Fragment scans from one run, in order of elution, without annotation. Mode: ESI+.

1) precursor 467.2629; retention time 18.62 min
* 142.978|34
* 147.120|17
* 157.069|13
* 159.034|19
* 171.163|30
* 174.935|11
* 179.162|12
* 182.910|14
* 185.171|13
* 187.203|14
* 194.855|13
* 197.005|12
* 199.204|13
* 201.188|22
* 204.848|19
* 207.010|17
* 211.147|32
* 213.137|83
* 225.152|22
* 227.051|20
* 229.085|15
* 237.080|20
* 249.066|42
* 269.175|23
* 283.031|12
* 305.255|100
* 330.940|20
* 339.311|15
* 347.214|22
* 355.299|13
* 369.339|22
* 388.973|12
* 403.231|12
* 413.257|20
* 431.188|56
* 449.235|73

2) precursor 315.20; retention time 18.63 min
* 90.938|7
* 104.848|7
* 119.084|12
* 121.066|6
* 129.078|5
* 130.940|7
* 134.925|9
* 143.133|11
* 145.066|10
* 156.962|8
* 160.966|10
* 167.016|24
* 170.960|7
* 174.992|10
* 181.021|7
* 183.169|9
* 185.084|42
* 187.079|10
* 193.002|11
* 199.079|6
* 201.117|21
* 207.092|23
* 219.052|10
* 231.173|7
* 235.085|9
* 237.181|9
* 241.166|11
* 249.090|13
* 251.128|13
* 255.091|8
* 259.179|7
* 261.169|8
* 269.166|19
* 279.081|27
* 297.155|100
* 315.203|6

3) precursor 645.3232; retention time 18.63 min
* 207.264|29
* 245.075|13
* 410.701|12
* 437.227|32
* 451.301|6
* 468.940|8
* 559.538|5
* 572.924|29
* 579.168|16
* 589.412|12
* 599.649|18
* 601.083|2
* 604.982|17
* 627.191|7
* 627.900|100

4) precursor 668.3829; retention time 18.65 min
* 235.001|13
* 266.127|2
* 309.195|22
* 320.877|26
* 326.985|26
* 339.162|6
* 340.204|3
* 360.074|13
* 423.167|10
* 469.249|17
* 471.124|100
* 488.714|22
* 507.210|3
* 513.620|15
* 514.396|23
* 515.536|7
* 545.361|5
* 632.783|2
* 633.301|46
* 650.294|24
* 650.855|28
* 651.498|22

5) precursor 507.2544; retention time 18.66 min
* 154.833|2
* 203.111|45
* 230.251|9
* 259.099|64
* 260.201|11
* 283.289|8
* 293.112|9
* 294.018|19
* 345.231|38
* 382.049|19
* 389.317|16
* 396.119|7
* 396.962|24
* 410.090|19
* 420.373|9
* 423.197|23
* 424.814|42
* 426.280|13
* 429.288|12
* 433.435|21
* 447.405|13
* 448.264|24
* 460.979|23
* 461.696|9
* 463.083|3
* 469.271|28
* 471.031|66
* 471.802|9
* 489.156|100
* 489.799|10

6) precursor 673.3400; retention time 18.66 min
* 365.238|3
* 421.233|2
* 511.272|100
* 512.294|12
* 655.337|3

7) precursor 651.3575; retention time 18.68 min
* 268.981|40
* 328.055|13
* 382.917|7
* 392.161|17
* 434.029|17
* 456.863|16
* 466.250|3
* 472.147|36
* 518.866|17
* 607.362|26
* 617.449|13
* 633.946|100
* 634.667|6

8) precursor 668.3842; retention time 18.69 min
* 234.920|31
* 309.084|21
* 310.105|46
* 319.251|18
* 327.096|12
* 328.153|28
* 341.319|11
* 345.394|51
* 471.028|7
* 472.092|100
* 488.781|34
* 489.783|22
* 509.034|5
* 513.036|8
* 514.536|7
* 515.467|28
* 577.128|7
* 595.359|6
* 622.859|10
* 631.170|86
* 633.310|23
* 633.870|4
* 634.376|76
* 651.158|97
* 651.773|37
* 652.304|37

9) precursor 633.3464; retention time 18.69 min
* 199.212|7
* 212.896|7
* 217.227|7
* 225.261|6
* 227.193|3
* 235.058|4
* 271.140|7
* 291.023|7
* 301.180|7
* 307.163|7
* 309.097|51
* 315.121|9
* 319.306|5
* 325.286|29
* 327.326|6
* 337.196|3
* 339.390|8
* 343.050|20
* 349.338|10
* 351.280|9
* 361.285|13
* 363.178|9
* 379.243|14
* 381.387|4
* 393.331|12
* 399.005|8
* 417.306|100
* 435.286|64
* 453.217|98
* 471.387|31
* 513.022|4
* 531.213|4
* 550.887|4
* 565.155|6
* 573.365|3
* 615.214|15

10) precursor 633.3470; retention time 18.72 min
* 188.068|17
* 215.245|13
* 236.004|12
* 250.219|12
* 277.130|13
* 308.321|34
* 309.175|66
* 310.093|49
* 313.193|12
* 325.218|13
* 326.310|25
* 328.295|13
* 340.310|16
* 343.256|20
* 344.270|9
* 350.935|14
* 352.141|23
* 362.313|16
* 364.320|10
* 373.462|25
* 380.103|12
* 393.228|29
* 394.409|15
* 400.214|40
* 408.378|11
* 417.399|28
* 418.200|100
* 435.340|33
* 436.413|34
* 453.239|39
* 454.202|93
* 472.307|37
* 517.771|9
* 559.248|19
* 574.736|10
* 616.062|18

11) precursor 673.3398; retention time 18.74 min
* 347.139|3
* 365.138|4
* 511.252|30
* 512.369|100
* 513.276|25
* 639.286|3

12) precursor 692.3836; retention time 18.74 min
* 259.160|15
* 302.246|11
* 351.326|32
* 370.895|18
* 383.380|5
* 411.195|4
* 477.280|22
* 495.129|41
* 563.576|6
* 637.167|13
* 650.829|9
* 656.373|17
* 657.123|100
* 657.633|26
* 660.447|6
* 674.102|33
* 675.002|74

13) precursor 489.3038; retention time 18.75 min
* 162.131|4
* 190.955|3
* 213.076|4
* 225.162|4
* 256.797|15
* 327.057|5
* 329.256|4
* 345.252|7
* 346.193|3
* 360.977|2
* 363.396|5
* 381.418|5
* 387.411|5
* 389.113|2
* 391.065|5
* 398.126|8
* 411.280|8
* 417.303|6
* 429.200|100
* 431.155|11
* 433.015|9
* 443.032|11
* 451.200|3
* 454.043|3
* 465.743|13
* 471.200|57
* 472.296|3
* 473.700|3

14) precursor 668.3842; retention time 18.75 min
* 233.194|9
* 235.917|4
* 242.000|4
* 329.030|17
* 345.280|100
* 354.252|21
* 380.468|10
* 437.065|22
* 472.250|43
* 488.507|12
* 508.403|55
* 509.391|21
* 553.460|7
* 578.474|20
* 589.380|97
* 634.950|31
* 641.945|12
* 651.610|25
* 652.628|55

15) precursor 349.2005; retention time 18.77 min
* 151.015|4
* 160.872|3
* 191.030|3
* 199.172|2
* 205.141|12
* 211.157|2
* 221.075|2
* 247.126|6
* 253.236|4
* 266.287|5
* 268.194|4
* 271.296|3
* 281.045|2
* 285.048|3
* 295.248|7
* 299.193|15
* 303.053|7
* 313.169|61
* 317.310|9
* 320.674|2
* 331.165|100
* 332.360|4

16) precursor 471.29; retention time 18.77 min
* 179.101|11
* 207.184|10
* 217.091|37
* 217.840|11
* 227.146|10
* 235.155|17
* 241.264|13
* 275.224|13
* 289.142|10
* 301.218|11
* 309.295|100
* 315.306|14
* 325.160|42
* 337.309|15
* 339.312|12
* 343.087|18
* 345.664|18
* 346.935|9
* 353.239|12
* 357.168|12
* 361.168|29
* 374.155|12
* 379.697|12
* 399.360|17
* 411.393|16
* 415.104|11
* 417.399|46
* 425.132|23
* 426.209|16
* 428.889|12
* 430.087|17
* 435.225|91
* 436.302|10
* 447.295|14
* 453.282|82
* 462.798|18

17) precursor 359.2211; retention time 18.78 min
* 108.970|100
* 109.938|39
* 126.931|10
* 128.102|4
* 132.862|11
* 134.141|6
* 143.068|5
* 144.056|5
* 145.001|10
* 146.149|9
* 150.970|4
* 155.027|5
* 157.029|4
* 161.025|18
* 162.179|11
* 171.004|12
* 172.103|5
* 179.146|10
* 180.046|5
* 187.131|22
* 188.091|8
* 189.009|88
* 190.023|40
* 197.065|4
* 198.085|4
* 205.254|4
* 206.191|5
* 211.037|4
* 244.929|4
* 247.100|7
* 290.326|4
* 302.208|4
* 304.947|5
* 323.286|4
* 341.175|40
* 342.157|58

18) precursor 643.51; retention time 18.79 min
* 375.206|3
* 386.990|5
* 441.185|17
* 464.726|8
* 505.198|4
* 539.282|4
* 558.441|2
* 564.296|3
* 571.331|12
* 589.266|12
* 606.644|8
* 607.295|35
* 623.249|11
* 625.194|100
* 625.920|15

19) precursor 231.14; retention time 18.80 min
* 108.981|3
* 116.947|3
* 123.103|4
* 129.044|7
* 131.108|2
* 133.111|3
* 134.989|3
* 136.965|2
* 143.024|6
* 144.990|6
* 146.961|4
* 148.952|5
* 156.902|9
* 159.164|7
* 161.060|3
* 169.154|5
* 171.003|14
* 174.974|8
* 177.053|2
* 185.095|27
* 187.082|5
* 189.060|6
* 195.108|11
* 199.002|3
* 203.186|20
* 210.053|5
* 213.012|100

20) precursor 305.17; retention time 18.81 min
* 147.032|5
* 151.088|4
* 157.028|9
* 159.030|30
* 161.021|9
* 169.137|3
* 171.079|20
* 173.040|11
* 175.200|7
* 181.052|3
* 183.144|3
* 185.207|13
* 189.061|30
* 191.242|4
* 199.064|42
* 201.153|7
* 203.107|19
* 205.190|5
* 207.117|4
* 209.172|13
* 212.070|4
* 213.071|10
* 217.065|17
* 219.106|4
* 227.097|75
* 231.009|47
* 245.122|100
* 249.119|38
* 251.168|5
* 259.194|3
* 261.093|3
* 263.149|5
* 269.087|25
* 270.244|3
* 277.122|7
* 287.098|96

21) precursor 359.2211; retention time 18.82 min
* 104.907|2
* 108.982|85
* 119.160|2
* 126.132|3
* 126.845|9
* 128.015|2
* 132.983|11
* 135.017|3
* 142.985|7
* 144.977|14
* 154.874|5
* 157.032|3
* 159.160|7
* 161.007|27
* 163.031|4
* 169.062|3
* 171.006|14
* 179.071|17
* 185.055|3
* 187.119|16
* 189.013|100
* 197.098|4
* 200.927|2
* 205.126|6
* 231.153|2
* 247.046|6
* 267.082|4
* 295.178|3
* 297.213|3
* 312.994|3
* 315.026|2
* 323.077|6
* 341.172|80

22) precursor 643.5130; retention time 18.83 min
* 226.838|8
* 270.071|14
* 350.165|8
* 362.370|11
* 441.863|13
* 451.314|10
* 508.153|14
* 536.369|12
* 554.553|19
* 562.194|12
* 571.785|5
* 572.358|19
* 575.443|7
* 577.090|11
* 584.036|8
* 608.027|5
* 608.658|26
* 626.488|100
* 630.403|12

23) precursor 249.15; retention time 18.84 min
* 133.038|4
* 145.167|3
* 147.011|9
* 161.048|6
* 171.124|3
* 173.010|2
* 175.060|4
* 185.083|10
* 188.923|7
* 193.145|4
* 195.021|22
* 203.204|13
* 205.108|8
* 213.051|49
* 217.162|4
* 220.995|5
* 228.241|3
* 231.109|100
* 232.266|3

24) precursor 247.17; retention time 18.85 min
* 80.943|3
* 91.078|4
* 94.972|3
* 119.033|5
* 121.154|4
* 123.073|3
* 123.904|5
* 128.985|19
* 131.105|16
* 132.967|25
* 141.015|4
* 143.063|10
* 144.962|62
* 147.004|15
* 155.013|7
* 159.047|8
* 161.078|7
* 165.137|2
* 169.067|14
* 171.100|5
* 173.076|6
* 176.858|2
* 181.132|6
* 183.129|12
* 185.056|22
* 187.122|33
* 189.104|3
* 191.134|4
* 199.061|2
* 201.107|44
* 205.141|10
* 211.203|88
* 219.006|4
* 229.129|100

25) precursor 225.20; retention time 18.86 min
* 82.998|4
* 99.983|100
* 122.998|3
* 127.127|4
* 143.025|12
* 149.060|7
* 155.193|3
* 165.001|3
* 166.180|2
* 166.992|2
* 170.110|2
* 179.009|2
* 180.031|2
* 180.992|2
* 183.004|8
* 183.828|15
* 189.172|3
* 193.204|4
* 201.907|4
* 204.122|4
* 207.185|11
* 210.267|3

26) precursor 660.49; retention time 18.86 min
* 219.076|18
* 291.009|5
* 335.086|16
* 349.160|7
* 365.310|3
* 371.365|8
* 389.275|3
* 392.802|7
* 407.128|2
* 414.242|5
* 469.011|5
* 499.217|16
* 514.327|12
* 524.528|4
* 533.379|4
* 545.897|17
* 560.068|9
* 585.570|6
* 599.391|10
* 600.591|7
* 611.039|3
* 614.035|8
* 625.297|3
* 633.906|8
* 643.048|100

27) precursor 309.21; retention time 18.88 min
* 199.993|2
* 217.158|3
* 227.177|3
* 235.169|8
* 237.166|3
* 246.242|3
* 251.003|4
* 255.095|7
* 263.113|4
* 267.963|2
* 273.182|28
* 289.090|2
* 291.156|100
* 292.232|16
* 299.984|2
* 300.720|2

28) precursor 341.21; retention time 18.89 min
* 105.041|6
* 119.012|5
* 133.121|12
* 134.965|5
* 145.157|7
* 151.030|7
* 157.081|22
* 161.087|29
* 178.946|9
* 181.127|7
* 185.142|6
* 191.161|12
* 192.831|5
* 197.198|18
* 209.240|9
* 211.168|6
* 221.009|9
* 225.205|9
* 227.288|10
* 229.239|11
* 235.148|9
* 239.068|12
* 255.274|7
* 257.265|8
* 267.230|9
* 281.305|8
* 285.182|19
* 295.145|40
* 297.074|8
* 305.004|13
* 310.810|7
* 312.344|7
* 313.166|48
* 323.286|100
* 332.297|81
* 332.930|11

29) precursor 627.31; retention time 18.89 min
* 206.980|9
* 281.046|4
* 299.027|4
* 311.378|100
* 317.167|21
* 324.998|6
* 344.214|7
* 381.413|30
* 437.250|3
* 456.652|11
* 457.336|11
* 461.223|5
* 475.205|7
* 480.994|8
* 499.150|45
* 500.949|8
* 517.081|21
* 535.125|72
* 580.796|11
* 591.134|16
* 609.201|10

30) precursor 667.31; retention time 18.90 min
* 246.999|5
* 265.117|7
* 291.065|4
* 303.268|13
* 321.190|16
* 339.140|48
* 340.085|5
* 403.279|5
* 416.970|5
* 459.279|2
* 509.408|5
* 513.321|100
* 557.213|2
* 560.610|2
* 575.166|30
* 585.463|2
* 638.750|3
* 644.247|8
* 648.794|10
* 649.303|24
* 650.194|2
* 653.891|12

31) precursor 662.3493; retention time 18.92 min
* 218.866|6
* 254.925|14
* 265.017|18
* 302.948|7
* 309.878|18
* 344.899|19
* 353.220|5
* 363.111|8
* 422.250|2
* 423.419|11
* 435.384|21
* 499.534|8
* 511.068|22
* 536.535|8
* 563.074|14
* 581.119|29
* 602.465|12
* 617.094|15
* 644.229|100

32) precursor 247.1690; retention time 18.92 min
* 104.995|8
* 105.886|5
* 117.045|3
* 118.123|6
* 119.030|8
* 130.981|14
* 132.075|8
* 133.009|12
* 134.106|4
* 135.985|7
* 142.953|8
* 144.064|6
* 144.952|24
* 145.997|55
* 146.848|7
* 148.098|4
* 156.093|7
* 161.015|5
* 169.185|8
* 169.930|14
* 173.226|6
* 174.048|3
* 184.128|5
* 185.177|6
* 186.125|13
* 187.091|15
* 188.111|17
* 200.951|12
* 202.085|31
* 206.084|3
* 207.037|3
* 211.186|13
* 212.079|100
* 229.102|27
* 230.184|90
* 230.903|3

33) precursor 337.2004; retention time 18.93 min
* 137.004|4
* 165.165|2
* 191.201|5
* 199.039|3
* 245.234|4
* 263.256|8
* 283.231|7
* 291.284|6
* 301.108|53
* 308.703|2
* 319.156|100
* 321.046|3

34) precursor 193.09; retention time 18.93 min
* 147.143|3
* 151.067|4
* 151.919|100
* 174.082|4
* 175.094|15

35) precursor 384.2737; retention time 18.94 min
* 116.904|4
* 119.112|3
* 128.949|3
* 130.963|6
* 144.876|3
* 149.147|3
* 157.130|4
* 159.188|4
* 183.117|4
* 185.149|5
* 187.178|11
* 201.111|37
* 203.136|7
* 225.111|3
* 233.045|16
* 239.188|4
* 253.223|2
* 257.092|2
* 261.232|3
* 262.985|9
* 279.169|3
* 281.145|31
* 283.072|2
* 299.158|100
* 313.303|2
* 317.128|43
* 331.125|29
* 338.734|2
* 348.319|3
* 349.073|19
* 366.217|11

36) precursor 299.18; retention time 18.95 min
* 129.126|3
* 135.036|3
* 140.928|3
* 143.044|2
* 144.937|4
* 147.146|4
* 153.082|2
* 157.129|18
* 159.048|6
* 167.179|3
* 171.086|6
* 181.108|3
* 182.914|3
* 185.083|24
* 187.130|3
* 192.908|3
* 195.108|2
* 197.175|12
* 199.217|9
* 201.075|4
* 206.855|2
* 211.165|8
* 219.239|3
* 221.114|14
* 225.214|8
* 229.239|5
* 239.090|21
* 243.140|10
* 245.132|5
* 253.148|28
* 256.989|8
* 258.175|3
* 263.223|60
* 271.261|12
* 280.261|3
* 281.132|100

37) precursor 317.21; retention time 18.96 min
* 131.001|2
* 185.139|3
* 187.038|11
* 197.054|2
* 203.107|5
* 211.157|3
* 225.140|4
* 233.043|2
* 239.171|4
* 253.129|9
* 263.268|8
* 271.098|5
* 281.245|30
* 299.183|100

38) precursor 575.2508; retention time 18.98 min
* 169.181|6
* 183.066|14
* 197.040|2
* 239.301|31
* 249.080|5
* 257.277|47
* 329.027|2
* 331.311|55
* 334.083|2
* 334.907|14
* 349.214|92
* 350.311|5
* 394.965|4
* 422.866|3
* 425.276|2
* 438.249|6
* 441.155|7
* 466.763|6
* 507.414|5
* 517.118|3
* 517.950|3
* 521.201|5
* 522.084|3
* 529.045|13
* 531.315|9
* 538.830|4
* 551.285|6
* 557.258|100
* 566.690|12

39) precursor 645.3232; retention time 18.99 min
* 327.363|36
* 426.846|34
* 502.046|18
* 540.404|48
* 548.239|50
* 551.333|4
* 600.237|24
* 603.833|5
* 628.057|100
* 629.342|27

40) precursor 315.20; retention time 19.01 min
* 114.870|4
* 119.083|6
* 121.087|9
* 130.926|9
* 143.154|5
* 145.085|5
* 147.151|8
* 158.991|7
* 162.902|5
* 167.181|10
* 174.999|6
* 183.132|4
* 185.179|21
* 187.197|6
* 194.992|8
* 197.210|7
* 199.141|4
* 201.098|29
* 207.112|28
* 219.147|7
* 221.176|4
* 235.091|6
* 237.061|11
* 241.062|11
* 249.079|28
* 251.276|6
* 255.259|11
* 259.093|9
* 261.159|14
* 269.212|14
* 279.177|19
* 286.953|5
* 289.883|5
* 297.149|100
* 305.700|7
* 306.271|6

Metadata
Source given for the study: sea water
Acquired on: TSQ Vantage (Thermo Scientific)
Method: reverse phase LC, TSQ Vantage SRM, ESI
Setting: coastal bay, surface water
Material: surface seawater
Title: MetaboLights MTBLS293 - GNPS Metabolites from surface seawater collected in Narragansett Bay
